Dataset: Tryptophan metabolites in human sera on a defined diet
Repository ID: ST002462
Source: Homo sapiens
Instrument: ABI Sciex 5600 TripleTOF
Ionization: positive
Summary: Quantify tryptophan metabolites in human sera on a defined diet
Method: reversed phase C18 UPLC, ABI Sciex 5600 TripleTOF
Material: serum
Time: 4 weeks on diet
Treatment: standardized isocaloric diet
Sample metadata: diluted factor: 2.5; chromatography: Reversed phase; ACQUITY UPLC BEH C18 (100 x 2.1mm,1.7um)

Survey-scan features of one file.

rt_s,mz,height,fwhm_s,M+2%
1021,439.430,7.5e1,25,-
1021,374.345,5.5e1,9,-
1024,384.317,2.1e2,32,-
1024,55.012,1.6e2,25,-
1024,223.192,1.2e2,23,-
1024,371.399,8.2e1,28,-
1024,311.290,7.3e1,9,-
1024,369.352,6.6e1,23,-
1024,121.039,6.4e1,14,-
1024,169.102,6.0e1,18,-
1024,53.847,5.2e1,21,-
1026,429.370,3.8e2,14,-
1026,481.309,2.5e2,14,-
1026,367.340,1.5e2,30,-
1026,370.356,1.0e2,14,-
1026,435.393,8.8e1,30,-
1026,461.379,8.8e1,11,-
1026,450.416,8.4e1,14,-
1026,493.440,7.2e1,14,-
1026,275.191,6.6e1,25,-
1028,280.293,4.9e2,14,-
1028,52.021,2.8e2,25,-
1028,53.016,2.7e2,25,-
1028,55.045,2.3e2,25,-
1028,173.095,1.7e2,21,-
1028,358.170,1.0e2,18,-
1028,136.074,8.7e1,18,-
1028,164.159,7.9e1,21,-
1028,390.090,7.4e1,18,-
1028,475.387,7.2e1,21,-
1028,253.243,7.0e1,16,-
1028,99.977,6.5e1,18,-
1028,211.189,6.4e1,18,-
1028,249.212,6.3e1,18,-
1028,319.230,6.2e1,21,-
1028,255.257,6.0e1,18,-
1028,296.291,5.8e1,41,-
1028,115.974,5.7e1,18,-
1030,371.359,5.4e2,28,-
1030,399.815,4.6e2,16,-
